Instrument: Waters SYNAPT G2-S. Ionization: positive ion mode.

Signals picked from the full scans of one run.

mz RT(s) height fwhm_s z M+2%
191.107 190 1.2e4 17 - -
843.623 190 1.1e4 12 - -
427.157 190 9.0e3 17 - -
163.076 190 8.9e3 17 - -
393.115 190 7.4e3 17 - -
313.115 190 4.4e3 12 - -
269.150 190 4.2e3 20 - -
173.096 190 3.8e3 12 - -
284.185 194 3.2e4 17 - -
107.050 194 6.7e3 22 - -
483.146 198 1.6e4 17 - -
253.104 198 1.4e4 17 - -
188.071 198 1.0e4 17 - -
130.065 198 7.1e3 20 - -
346.222 203 3.7e4 15 1 -
165.091 203 2.0e4 15 - -
385.146 203 8.4e3 45 - -
332.242 206 4.9e4 20 - -
135.044 206 1.6e4 25 - -
209.079 206 5.9e3 20 - -
316.211 206 5.1e3 12 - -
225.044 206 4.5e3 25 - -
400.138 206 4.0e3 17 - -
295.152 206 3.9e3 29 1 -
221.079 210 2.2e5 15 - -
181.086 210 1.0e5 20 - -
135.081 210 5.6e4 15 - -
153.091 210 5.3e4 20 - -
272.185 210 4.3e4 20 - -
337.089 210 3.0e4 32 - -
163.076 210 2.0e4 15 - -
193.053 210 1.3e4 29 - -
462.232 210 1.1e4 20 1 -
117.070 210 8.6e3 15 - -
305.136 210 7.8e3 24 1 -
423.130 210 5.9e3 20 - -
251.126 210 4.7e3 40 - -
107.086 210 3.6e3 15 - -
302.196 215 4.0e4 13 1 -
358.222 215 2.6e4 37 - -
